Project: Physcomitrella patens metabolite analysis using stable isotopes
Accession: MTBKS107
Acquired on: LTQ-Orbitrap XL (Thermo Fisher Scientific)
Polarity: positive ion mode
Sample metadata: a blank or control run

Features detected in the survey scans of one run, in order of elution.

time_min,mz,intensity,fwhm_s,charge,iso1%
31.04,419.283,3.6e3,59,-,-
31.04,113.060,3.5e3,31,-,-
31.04,522.363,3.5e3,15,-,-
31.04,532.354,3.3e3,15,-,-
31.04,502.338,3.2e3,26,-,-
31.09,149.045,3.4e3,33,-,-
31.09,307.194,3.3e3,44,-,-
31.09,187.097,2.9e3,28,-,-
31.09,334.295,2.8e3,36,-,-
31.09,417.377,2.8e3,15,-,-
31.09,179.064,2.8e3,18,-,-
31.13,422.330,5.3e3,345,-,-
31.13,564.301,3.4e3,38,-,-
31.17,434.170,7.4e3,397,-,-
31.17,226.060,4.7e3,143,-,-
31.17,433.299,3.1e3,28,-,-
31.17,377.273,3.1e3,28,-,-
31.17,404.301,2.8e3,15,-,-
31.17,273.133,2.8e3,44,-,-
31.21,127.112,6.2e3,13,-,-
31.21,419.247,4.1e3,164,-,-
31.21,109.101,3.6e3,15,-,-
31.26,483.300,3.9e3,41,-,-
31.26,521.315,3.0e3,31,-,-
31.30,335.226,1.0e4,230,-,-
31.30,312.217,3.8e3,13,-,-
31.34,337.241,5.6e3,141,-,-
31.34,287.185,3.9e3,174,-,-
31.34,532.354,3.4e3,15,-,-
31.34,290.233,3.2e3,61,-,-
31.34,293.211,3.0e3,56,-,-
31.34,491.304,2.9e3,18,-,-
31.38,241.180,3.4e3,71,-,-
31.43,223.059,4.5e3,15,-,-
31.47,255.196,3.9e3,49,-,-
31.47,292.175,3.4e3,41,-,-
31.47,179.107,3.1e3,38,-,-
31.51,314.196,8.5e3,565,-,-
31.51,494.260,7.7e3,13,-,-
31.51,610.380,5.3e3,392,-,-
31.51,650.375,4.2e3,23,-,-
31.51,363.257,3.6e3,33,-,-
31.51,522.364,3.6e3,15,-,-
31.51,636.395,3.5e3,72,-,-
31.51,188.615,3.4e3,30,-,-
31.51,188.637,3.2e3,397,-,-
31.51,666.406,3.2e3,21,-,-
31.51,188.619,3.0e3,74,-,-
31.56,198.375,6.0e3,66,-,-
31.56,303.200,4.3e3,69,-,-
31.56,110.522,3.7e3,28,-,-
31.56,478.338,3.4e3,30,-,-
31.56,188.628,3.0e3,125,-,-
31.56,313.201,2.8e3,38,-,-
31.60,353.214,6.0e3,148,-,-
31.60,223.059,3.9e3,25,-,-
31.60,188.634,3.2e3,46,-,-
31.72,197.154,3.3e3,33,-,-
31.72,319.195,3.1e3,51,-,-
31.77,199.988,1.3e4,481,-,-
31.77,421.263,8.2e3,342,-,-
31.77,217.162,4.0e3,18,-,-
31.77,400.269,3.6e3,69,-,-
31.77,157.122,3.5e3,18,-,-
31.77,289.184,3.5e3,20,-,-
31.77,500.307,3.4e3,54,-,-
31.77,548.379,3.1e3,28,-,-
31.77,299.149,3.0e3,28,-,-
31.77,188.639,2.9e3,64,-,-
31.81,169.122,4.0e3,74,-,-
31.81,606.385,3.6e3,117,-,-
31.81,359.206,3.4e3,28,-,-
31.81,151.112,3.3e3,15,-,-
31.81,281.051,3.2e3,66,-,-
31.81,414.285,3.2e3,59,-,-
31.81,610.344,3.0e3,33,-,-
31.81,358.186,2.9e3,43,-,-
31.85,110.522,4.0e3,44,-,-
31.85,193.143,3.1e3,23,-,-
31.85,428.382,2.8e3,33,-,-
31.89,331.231,3.2e3,33,-,-
31.89,612.359,2.9e3,59,-,-
31.98,183.989,4.3e3,151,-,-
31.98,495.300,3.6e3,38,-,-
31.98,650.375,3.1e3,18,-,-
31.98,578.148,2.9e3,26,-,-
32.06,256.191,4.4e3,28,-,-
32.06,510.327,3.1e3,18,-,-
32.06,588.338,3.1e3,43,-,-
32.11,344.207,1.1e4,797,-,-
32.11,342.191,4.2e3,56,-,-
32.11,522.364,3.7e3,46,-,-
32.11,356.243,3.7e3,49,-,-
32.11,384.238,3.6e3,74,-,-
32.15,442.337,4.1e3,15,-,-
32.15,377.273,4.1e3,192,-,-
32.15,419.283,3.5e3,36,-,-
32.15,313.237,3.5e3,26,-,-
32.15,564.302,3.5e3,103,-,-
32.15,224.186,3.1e3,20,-,-
